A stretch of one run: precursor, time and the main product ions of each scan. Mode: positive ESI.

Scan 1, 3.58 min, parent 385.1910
         m/z          int
=========================
    137.0322            7
    181.0745            8
    188.0249            8
    325.2023            8
    341.1992           14
    357.1852            8
    359.1807           15
    369.1634            8
    383.1775            9
    385.1887          100

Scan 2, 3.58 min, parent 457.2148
         m/z          int
=========================
    337.1679           20
    338.1713            5
    379.1787            4
    397.1915          100
    398.1953           39
    399.2020            6
    400.2089            3
    457.2155           99

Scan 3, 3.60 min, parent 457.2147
         m/z          int
=========================
    143.0603            3
    145.0770            5
    165.0676            4
    337.1661           28
    338.1683            5
    379.1834            8
    397.1909          100
    398.1960           31
    399.2057            9
    457.2151           89

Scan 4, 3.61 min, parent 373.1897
         m/z          int
=========================
    133.0729            8
    145.0793            9
    157.0774            8
    197.1120            8
    227.0865           12
    297.1763            9
    329.1642           11
    355.1772           12
    371.1747           41
    373.1896          100

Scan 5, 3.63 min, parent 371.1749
         m/z          int
=========================
    105.0393            6
    119.0581            6
    143.0566            6
    159.0912           10
    329.1604            9
    355.1512            7
    355.1810            9
    369.1610            8
    369.1994            9
    371.1736          100

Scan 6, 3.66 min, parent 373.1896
         m/z          int
=========================
    105.0403           12
    159.0925            8
    163.0898            9
    167.0595            8
    177.0690            8
    203.0811            9
    297.1692            8
    371.1746           33
    371.2121           14
    373.1902          100

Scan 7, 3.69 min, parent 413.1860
         m/z          int
=========================
    133.0750            4
    147.0944            3
    173.0722            3
    180.9934            3
    309.1717           12
    353.1617           82
    354.1658           18
    355.1782           19
    369.1949            5
    413.1870          100

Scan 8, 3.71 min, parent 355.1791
         m/z          int
=========================
    145.0759           15
    179.0852            9
    181.0768            9
    183.0954           10
    193.0828           10
    299.1500            8
    311.1477           15
    325.1633            9
    353.1648           13
    355.1785          100

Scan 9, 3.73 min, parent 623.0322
         m/z          int
=========================
    331.9425           10
    393.9633           22
    413.9689           14
    415.9646            9
    455.9822           19
    475.9876           20
    477.9854           33
    540.0036           84
    558.0165           27
    623.0312          100

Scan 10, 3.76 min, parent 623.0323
         m/z          int
=========================
    393.9633           19
    413.9731           11
    415.9658           15
    455.9835           15
    475.9892           17
    477.9850           32
    540.0039           91
    541.0079           12
    558.0159           28
    623.0326          100

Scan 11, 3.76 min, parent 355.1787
         m/z          int
=========================
    117.0410            3
    131.0596            4
    156.0723            5
    163.0556            4
    175.0877            5
    199.1275            3
    213.1163            5
    237.1122            4
    297.1738            4
    355.1781          100

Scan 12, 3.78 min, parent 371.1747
         m/z          int
=========================
    188.0240           10
    311.1492            9
    325.1296          100
    326.1340           19
    339.1457           26
    340.1510            6
    355.1742            3
    369.1544            5
    369.1985            4
    371.1743           14

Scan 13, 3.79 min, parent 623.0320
         m/z          int
=========================
    331.9431           10
    393.9616           16
    413.9704            9
    415.9669           11
    455.9827           17
    475.9896           15
    477.9854           31
    540.0042           79
    558.0173           27
    623.0320          100

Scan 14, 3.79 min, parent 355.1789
         m/z          int
=========================
    105.0389           20
    131.0589           21
    143.0577           16
    145.0746           18
    151.0510           17
    157.0775           16
    171.0937           16
    181.0807           16
    209.1165           19
    355.1788          100

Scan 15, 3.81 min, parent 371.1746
         m/z          int
=========================
    188.0248           11
    311.1499            6
    325.1297          100
    326.1332           11
    337.1679            4
    339.1454           20
    353.1645            4
    355.1785           11
    369.1571            4
    371.1744           15

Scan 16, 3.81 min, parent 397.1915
         m/z          int
=========================
     93.0380           14
    155.0632           13
    183.0952           17
    319.1558           43
    337.1676           37
    338.1696           14
    339.1817           28
    379.1815           60
    381.1942           14
    397.1902          100

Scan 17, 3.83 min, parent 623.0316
         m/z          int
=========================
    393.9622           14
    413.9711           12
    415.9673           11
    455.9837           16
    475.9882           17
    477.9847           30
    540.0051           80
    541.0072            9
    558.0155           29
    623.0324          100

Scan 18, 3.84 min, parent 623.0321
         m/z          int
=========================
    331.9432           10
    393.9635           20
    413.9699           11
    415.9673           12
    455.9827           14
    475.9906           19
    477.9857           29
    540.0050           86
    558.0153           28
    623.0318          100

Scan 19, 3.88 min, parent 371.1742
         m/z          int
=========================
    159.0918            3
    188.0231            9
    227.0861            3
    311.1496            9
    313.1311            3
    325.1295          100
    326.1332           14
    339.1488           17
    353.1643            5
    371.1733           14

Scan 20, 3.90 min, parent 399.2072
         m/z          int
=========================
    133.0735            2
    197.1125            3
    321.1712           14
    322.1744            2
    337.1672            3
    339.1829           10
    340.1898            3
    381.1960           27
    382.1988            6
    399.2065          100

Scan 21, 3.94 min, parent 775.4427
         m/z          int
=========================
    339.1850            4
    355.1767            2
    381.1967            4
    382.1938            3
    397.1913           11
    398.1989            2
    399.2064          100
    400.2100           23
    401.2145            6
    403.2053            3

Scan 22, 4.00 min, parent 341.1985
         m/z          int
=========================
     95.0534            7
    145.0316            5
    173.1083           11
    179.0663            5
    201.0749            7
    262.9162            6
    311.1819            5
    339.1852           28
    339.3324            6
    341.1982          100

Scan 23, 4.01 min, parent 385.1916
         m/z          int
=========================
    123.0502            5
    125.0671            5
    155.0597            4
    156.9909            5
    325.2012            9
    342.1954            9
    357.1963            5
    383.1725           10
    383.2116            8
    385.1912          100

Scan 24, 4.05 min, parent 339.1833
         m/z          int
=========================
     84.9250            7
    107.0540            5
    137.0685            9
    145.0730            9
    147.0914           10
    165.0304            5
    171.0896            9
    176.0925            6
    185.1177            6
    339.1821          100

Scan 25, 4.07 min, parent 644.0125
         m/z          int
=========================
    325.1613            8
    325.2032           66
    327.1851           20
    327.2174           33
    328.2149            9
    329.1725            7
    329.1974           11
    339.1826          100
    340.1874           25
    341.1977           39

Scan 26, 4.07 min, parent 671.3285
         m/z          int
=========================
    339.1827           42
    341.2012            8
    353.1629           24
    354.1668            6
    355.1779          100
    356.1807           21
    357.1941           35
    359.2109            7
    509.2699           10
    671.3250           79

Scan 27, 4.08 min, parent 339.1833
         m/z          int
=========================
    105.0391            2
    109.0701            3
    119.0575            3
    133.0738            2
    149.0032            2
    153.0003            2
    159.0911            3
    169.0755            2
    211.1289            2
    339.1828          100

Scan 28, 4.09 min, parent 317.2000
         m/z          int
=========================
    105.0388           91
    119.0564           84
    131.0581           75
    133.0738           87
    145.0758          100
    147.0916           94
    157.0770           89
    171.0939           77
    183.0953           90
    197.1123           79

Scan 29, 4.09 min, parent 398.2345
         m/z          int
=========================
     93.0373            1
    109.0698            1
    147.0925            1
    337.1670            1
    339.1825           12
    340.1860            3
    341.2008            1
    371.2095            1
    373.1572            1
    398.2343          100

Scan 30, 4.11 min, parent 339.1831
         m/z          int
=========================
     84.9253            3
     93.0370            3
    105.0386            5
    119.0587            7
    137.0685            3
    145.0796            4
    160.8992            3
    169.0781            3
    337.1630            4
    339.1841          100

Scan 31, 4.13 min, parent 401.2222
         m/z          int
=========================
    143.0912           11
    329.1638           11
    339.1823          100
    340.1850           22
    341.1951           18
    343.2146            9
    371.2085           15
    398.2345           18
    399.2086           52
    401.2214           95

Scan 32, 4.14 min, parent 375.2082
         m/z          int
=========================
    111.0503           56
    121.0721           97
    143.0595           52
    145.0750           48
    157.0769           54
    159.0928           54
    161.0717           56
    185.1116           75
    213.1082           90
    297.1729          100

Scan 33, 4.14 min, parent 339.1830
         m/z          int
=========================
     95.0534            5
    129.0409            3
    138.0694            3
    143.0588            5
    145.0744            3
    157.0401            3
    159.0916            4
    185.1104            4
    337.1711            5
    339.1825          100

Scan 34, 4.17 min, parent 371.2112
         m/z          int
=========================
     93.0378            4
    105.0408            4
    107.0559            4
    131.0570            6
    215.0868            4
    219.1191            4
    255.1213            4
    297.1701            4
    369.1962           16
    371.2099          100

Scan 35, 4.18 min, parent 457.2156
         m/z          int
=========================
    157.0769            6
    280.2499            8
    319.1553            9
    337.1677           41
    338.1730           14
    379.1769            7
    397.1906          100
    398.1928           34
    399.2016           13
    457.2110            6

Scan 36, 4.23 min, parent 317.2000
         m/z          int
=========================
     93.0365          100
    105.0388           69
    131.0583           82
    133.0742           82
    143.0594           76
    145.0751           91
    157.0770           72
    159.0927           81
    161.0724           65
    171.0939           76

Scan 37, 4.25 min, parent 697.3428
         m/z          int
=========================
    339.1856            2
    357.1896            2
    365.0951            1
    397.1912            8
    399.2074           10
    421.1276            2
    535.2874           12
    536.2952            4
    695.3245            2
    697.3427          100

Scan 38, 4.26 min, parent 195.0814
         m/z          int
=========================
     77.0023           13
     95.0163           60
     96.0178            5
    107.0182           10
    121.0000          100
    135.0175           11
    139.0132            8
    149.0350           21
    150.0349            6
    167.0473           10

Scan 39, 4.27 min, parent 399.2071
         m/z          int
=========================
    133.0724            5
    143.0600            4
    165.0296            4
    337.1667            9
    339.1822           72
    340.1864           17
    341.1982            5
    383.2132            4
    397.1905           22
    399.2063          100

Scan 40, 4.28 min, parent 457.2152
         m/z          int
=========================
    119.0570            3
    337.1678           32
    338.1687            7
    395.1725            5
    397.1914          100
    398.1939           24
    399.2039           11
    400.2089            2
    455.1986            5
    457.2140           70

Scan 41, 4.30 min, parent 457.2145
         m/z          int
=========================
    287.1154            4
    335.1522            8
    337.1668           42
    338.1695           10
    395.1791            9
    397.1915          100
    398.1963           32
    399.2064           14
    455.2001           10
    457.2141           36

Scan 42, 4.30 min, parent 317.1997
         m/z          int
=========================
     93.0372           67
    105.0386          100
    107.0550           86
    131.0586           84
    133.0740           90
    143.0594           68
    145.0750           97
    157.0775           75
    159.0928           66
    161.0729           68

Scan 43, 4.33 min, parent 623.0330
         m/z          int
=========================
    331.9435            9
    393.9651           18
    413.9720           13
    455.9831           13
    475.9892           19
    477.9852           32
    540.0045           92
    541.0038            9
    558.0181           30
    623.0325          100

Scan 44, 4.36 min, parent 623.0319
         m/z          int
=========================
    393.9643           14
    413.9720            9
    415.9659           13
    455.9828           14
    475.9906           15
    477.9842           27
    540.0045           79
    541.0074           10
    558.0154           27
    623.0314          100

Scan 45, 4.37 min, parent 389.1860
         m/z          int
=========================
     93.0365            4
    119.0570            4
    130.9751            6
    195.0836            4
    219.0454            9
    329.1563            4
    387.1680            5
    387.2069           12
    387.2489            5
    389.1865          100

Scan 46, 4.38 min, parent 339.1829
         m/z          int
=========================
     93.0375            2
     97.0305            2
    105.0354            1
    145.0751            2
    159.0584            2
    159.0937            2
    197.0264            2
    327.1580            1
    329.1635            2
    339.1831          100

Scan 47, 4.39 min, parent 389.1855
         m/z          int
=========================
    121.0742            6
    123.0552            5
    161.0742            7
    203.0598            5
    219.0450            5
    329.1744            6
    355.1519            8
    387.1699           12
    387.2063           11
    389.1869          100

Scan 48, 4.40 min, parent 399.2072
         m/z          int
=========================
    181.0334            6
    311.1539            9
    321.1716            8
    329.1674           14
    339.1823          100
    340.1848           12
    341.1949           10
    373.1588            7
    397.1897            7
    399.2069           30

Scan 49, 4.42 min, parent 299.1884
         m/z          int
=========================
    131.0575           66
    145.0754           71
    157.0764           66
    159.0931           79
    169.0773           80
    171.0942           74
    183.0955           90
    215.1248           81
    253.1796           83
    299.1882          100

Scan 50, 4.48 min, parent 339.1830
         m/z          int
=========================
    107.0546            2
    121.0344            3
    123.0554            2
    133.0753            3
    135.0901            2
    143.0592            2
    196.0683            2
    227.1262            3
    337.1978            2
    339.1821          100

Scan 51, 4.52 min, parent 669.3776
         m/z          int
=========================
    339.1831            4
    353.1628          100
    354.1665           20
    355.1784           60
    356.1818           11
    357.1920            3

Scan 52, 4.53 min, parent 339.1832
         m/z          int
=========================
    105.0394            4
    107.0551            3
    109.0349            2
    119.0574            3
    131.0590            4
    145.0757            3
    173.0721            3
    197.1131            3
    337.1676            3
    339.1836          100

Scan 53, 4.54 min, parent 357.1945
         m/z          int
=========================
    105.0410           10
    107.0554            7
    119.0547           13
    133.0732            7
    145.0750            9
    159.0907            6
    183.0951            7
    199.1266            6
    355.1799          100
    357.1908           16

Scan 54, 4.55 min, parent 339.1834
         m/z          int
=========================
     69.0323            4
    105.0361            5
    107.0544            4
    133.0742            6
    137.0300            4
    145.0739            5
    147.0539            4
    161.0734            4
    189.0824            5
    339.1843          100

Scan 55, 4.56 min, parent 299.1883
         m/z          int
=========================
     93.0376           71
    105.0391           95
    119.0565           75
    133.0744           74
    145.0747           77
    147.0919           74
    157.0767           90
    169.0784           76
    183.0957           67
    281.1782          100

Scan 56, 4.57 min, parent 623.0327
         m/z          int
=========================
    393.9634           15
    413.9696           10
    415.9659           11
    455.9831           13
    475.9896           13
    477.9859           33
    540.0042           77
    541.0051            9
    558.0156           22
    623.0318          100

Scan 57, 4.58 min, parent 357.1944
         m/z          int
=========================
    105.0380           20
    129.0434           17
    131.0589           20
    133.0739           23
    143.0594           20
    145.0752           29
    195.0969           19
    209.1140           25
    355.1802          100
    357.1930           80

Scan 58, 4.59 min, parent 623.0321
         m/z          int
=========================
    393.9628           17
    413.9716            9
    415.9656           11
    455.9825           13
    475.9909           15
    477.9862           28
    540.0045           75
    541.0052           11
    558.0157           23
    623.0314          100

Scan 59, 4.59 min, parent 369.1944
         m/z          int
=========================
     79.0200            2
    119.0582            3
    137.0324            2
    147.0936            2
    151.0866            2
    171.0948            2
    188.8975            2
    197.1118            2
    281.2487            2
    369.1942          100

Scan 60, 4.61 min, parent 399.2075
         m/z          int
=========================
    145.0745            5
    147.0920            4
    339.1833           59
    340.1845            7
    341.1960            5
    355.1435            4
    373.1630            5
    391.1692            4
    397.1921            5
    399.2072          100

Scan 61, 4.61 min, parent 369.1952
         m/z          int
=========================
    107.0573            5
    123.0897            5
    133.0747            4
    143.0583            4
    147.0924            7
    151.0843            7
    229.0695            4
    235.0743            4
    237.0686            5
    369.1945          100

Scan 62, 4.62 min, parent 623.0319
         m/z          int
=========================
    393.9626           16
    413.9707           12
    415.9672           11
    455.9836           15
    475.9875           19
    477.9853           29
    540.0040           83
    541.0076           10
    558.0155           25
    623.0315          100

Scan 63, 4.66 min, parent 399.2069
         m/z          int
=========================
    119.0560            5
    133.0751            5
    145.0756            4
    161.0708            4
    337.1661            4
    339.1830          100
    340.1856           21
    341.1984           16
    375.1741            4
    399.2064           82

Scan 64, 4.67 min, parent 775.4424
         m/z          int
=========================
    337.1683            5
    339.1814           18
    397.1905           25
    398.1931            5
    399.2066          100
    400.2111           28
    401.2177            7
    403.1704            5
    457.2155           10
    458.2201            5

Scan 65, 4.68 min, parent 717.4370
         m/z          int
=========================
    337.1680            7
    339.1835           26
    341.1992          100
    342.2029           24
    373.1907           10
    397.1920           24
    398.1971            6
    399.2068           86
    400.2104           22
    401.2175            7

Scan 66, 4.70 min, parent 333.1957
         m/z          int
=========================
    107.0549            8
    109.0704           12
    135.0541            9
    137.0693           14
    149.0709           16
    165.0677          100
    166.0722            8
    177.0690           10
    189.0710           13
    203.0870           35

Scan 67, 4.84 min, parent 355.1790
         m/z          int
=========================
    105.0386            3
    107.0555            2
    121.0757            1
    133.0770            2
    159.0953            1
    173.1073            1
    193.0658            1
    205.0343            2
    269.0928            2
    355.1785          100

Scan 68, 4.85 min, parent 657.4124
         m/z          int
=========================
    339.1830          100
    340.1858           23
    341.1987           82
    342.2024           20
    343.2124            9
    355.1798            3
    357.1942           18
    358.1964            3

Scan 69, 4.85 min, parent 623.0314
         m/z          int
=========================
    393.9632           16
    413.9707           10
    415.9656           13
    455.9826           11
    475.9904           17
    477.9842           33
    540.0035           79
    541.0102            7
    558.0156           25
    623.0320          100

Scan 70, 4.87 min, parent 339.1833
         m/z          int
=========================
    105.0377           31
    119.0557           28
    121.0745           29
    131.0576           28
    145.0399           18
    145.0747           21
    157.0762           28
    297.0895           23
    337.1670           19
    339.1834          100

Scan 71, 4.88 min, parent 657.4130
         m/z          int
=========================
    337.1670            2
    339.1837           21
    340.1855            5
    341.1986          100
    342.2029           18
    343.2100            4
    355.1780            3
    357.1949            3

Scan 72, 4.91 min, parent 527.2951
         m/z          int
=========================
    107.0556            3
    373.1567            3
    385.2222            4
    400.2088            3
    449.2453            3
    466.2562            2
    467.2731           25
    468.2752           11
    471.3352            5
    527.2954          100

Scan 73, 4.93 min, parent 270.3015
         m/z          int
=========================
     81.0372            1
    102.0956            4
    114.0995            1
    119.0557            2
    147.0900            2
    157.0788            1
    184.1841            4
    186.2010           31
    187.2052            4
    270.3015          100

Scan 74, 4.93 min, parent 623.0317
         m/z          int
=========================
    331.9417            9
    393.9629           18
    413.9705           11
    455.9816           13
    475.9898           14
    477.9852           29
    540.0045           85
    541.0085            8
    558.0170           22
    623.0316          100

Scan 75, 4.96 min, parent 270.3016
         m/z          int
=========================
     91.0235            2
    102.0972            3
    107.0568            2
    147.0900            2
    159.0905            4
    184.1861            2
    186.2007           40
    187.2051            4
    197.1086            3
    270.3011          100

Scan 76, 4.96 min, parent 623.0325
         m/z          int
=========================
    393.9627           15
    413.9693           10
    415.9656            9
    455.9834           15
    475.9890           16
    477.9859           27
    540.0038           79
    541.0060            7
    558.0145           25
    623.0319          100

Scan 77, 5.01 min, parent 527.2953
         m/z          int
=========================
    120.9389            1
    163.9855            1
    467.2717           28
    468.2778            9
    469.2810            2
    470.2829            1
    481.2320            2
    482.2309            1
    525.3113            1
    527.2955          100

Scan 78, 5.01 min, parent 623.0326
         m/z          int
=========================
    331.9445            9
    393.9632           17
    413.9718           10
    455.9834           13
    475.9896           20
    477.9858           30
    540.0042           82
    541.0081            9
    558.0151           29
    623.0314          100

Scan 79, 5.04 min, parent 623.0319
         m/z          int
=========================
    331.9431            8
    393.9634           19
    413.9714           11
    415.9680           10
    455.9818           14
    475.9901           16
    477.9865           28
    540.0043           79
    558.0146           27
    623.0316          100

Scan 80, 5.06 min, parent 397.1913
         m/z          int
=========================
    131.0593            1
    133.0720            1
    135.0911            1
    293.1765            1
    327.2200            3
    328.2249            1
    337.1670           36
    338.1700            7
    339.1798            3
    397.1913          100

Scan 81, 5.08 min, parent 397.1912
         m/z          int
=========================
    107.0572            3
    119.0569            3
    121.0748            2
    131.0566            2
    327.2186            3
    337.1667           28
    338.1691           10
    339.1815            7
    341.1998            2
    397.1916          100

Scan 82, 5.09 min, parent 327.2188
         m/z          int
=========================
    105.0386           18
    107.0551           12
    119.0584           10
    133.0757           14
    145.0754           10
    147.0911           11
    159.0945           11
    171.0940           13
    325.1969           11
    327.2191          100

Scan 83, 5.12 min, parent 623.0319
         m/z          int
=========================
    393.9640           19
    413.9684           12
    415.9646           10
    455.9833           13
    475.9910           14
    477.9850           26
    540.0043           74
    541.0061            8
    558.0161           25
    623.0318          100

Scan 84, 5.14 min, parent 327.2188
         m/z          int
=========================
    119.0568           22
    121.0729           16
    131.0583           14
    133.0732           16
    147.0905           14
    157.0756           15
    159.0932           15
    171.0953           19
    213.1463           16
    327.2176          100

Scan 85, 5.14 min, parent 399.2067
         m/z          int
=========================
     70.0252            1
     93.0358            1
    115.0571            2
    337.1664            5
    338.1748            1
    339.1830           16
    340.1862            2
    341.1935            4
    397.1922           16
    399.2057          100

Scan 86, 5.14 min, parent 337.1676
         m/z          int
=========================
    131.0584           15
    133.0738           11
    145.0737            9
    146.0827            8
    147.0539            8
    161.0721           10
    171.0925            8
    214.8979           11
    250.9218           19
    337.1663          100

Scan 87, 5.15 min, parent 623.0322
         m/z          int
=========================
    331.9444            9
    393.9649           18
    413.9705           13
    415.9658           13
    455.9828           17
    475.9909           16
    477.9860           34
    540.0043           91
    558.0148           25
    623.0318          100

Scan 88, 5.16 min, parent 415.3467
         m/z          int
=========================
     70.0281           21
    115.0571          100
    116.0412           38
    133.0700            9
    158.0571            6
    361.3116            6
    379.3235            9
    380.3094           10
    397.3344            7
    398.3213            8

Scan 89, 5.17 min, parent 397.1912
         m/z          int
=========================
    115.0569            1
    293.1757            1
    337.1658           22
    338.1707            4
    339.1822            2
    397.1909          100

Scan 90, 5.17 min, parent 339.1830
         m/z          int
=========================
    107.0526            1
    123.0494            1
    135.0891            2
    170.0858            2
    187.0220            1
    254.9179            1
    309.1329            1
    334.9979            1
    337.1650            4
    339.1825          100

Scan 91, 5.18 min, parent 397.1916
         m/z          int
=========================
    115.0569            1
    293.1740            1
    337.1670           24
    338.1713            5
    339.1803            2
    355.1770            1
    397.1909          100

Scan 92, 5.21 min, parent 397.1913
         m/z          int
=========================
    133.0745            4
    135.0534            2
    163.0524            2
    175.0535            2
    337.1664           47
    338.1699            7
    339.1830           16
    340.1877            2
    355.1776            5
    397.1914          100

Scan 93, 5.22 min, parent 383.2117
         m/z          int
=========================
    121.0727            3
    123.0543            3
    159.0942            3
    295.1848            3
    323.1856           15
    324.1906            6
    325.2040            7
    341.1965            8
    342.2014            4
    383.2129          100

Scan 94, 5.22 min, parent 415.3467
         m/z          int
=========================
     70.0281           18
    115.0571          100
    116.0417           43
    133.0706           18
    141.0401            7
    339.1560            8
    361.3119           11
    379.3216           10
    397.3332           14
    398.3203           14

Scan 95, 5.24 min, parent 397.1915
         m/z          int
=========================
    107.0556            4
    117.0399            5
    119.0565            9
    135.0527           10
    163.0522            8
    171.0927            4
    337.1671          100
    338.1707           19
    339.1779            5
    397.1915           26

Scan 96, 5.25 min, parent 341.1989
         m/z          int
=========================
    107.0552           14
    131.0588           11
    156.0683            7
    157.0761           11
    159.0934            9
    173.0737            8
    181.0881            8
    215.1420            7
    339.1857           32
    341.1987          100

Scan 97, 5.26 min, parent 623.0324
         m/z          int
=========================
    393.9644           20
    413.9703           11
    415.9653           11
    455.9826           16
    475.9904           17
    477.9865           31
    540.0042           84
    541.0074           12
    558.0155           26
    623.0316          100

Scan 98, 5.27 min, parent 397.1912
         m/z          int
=========================
    105.0395            4
    107.0540            6
    117.0408            6
    119.0565            8
    135.0537           14
    163.0522           10
    185.1121            4
    337.1673          100
    338.1703           17
    397.1912           11

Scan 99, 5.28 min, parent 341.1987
         m/z          int
=========================
    107.0564            5
    117.0420            7
    129.0426            7
    133.0743            6
    149.0703            5
    159.0930            5
    169.0779            8
    173.1101            7
    339.1817           18
    341.1987          100

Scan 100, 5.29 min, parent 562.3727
         m/z          int
=========================
     72.9926            1
     86.0626            2
    104.0760           66
    105.0793            5
    132.0743           22
    133.0778            2
    178.0857            8
    252.1282            1
    562.3721          100

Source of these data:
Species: Sarcophyton glaucum
Mass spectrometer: maXis
This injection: method: C18 reverse phase, ESI positive, maXis; latitude and longitude as deposited: 7.54 N, 134.47 E; setting: West Channel; material: soft coral crude extract; extract: dichloromethane-methanol (1:1); strain: S. glaucum clade F
Project: Sarcophyton coral samples from Palau
Tags: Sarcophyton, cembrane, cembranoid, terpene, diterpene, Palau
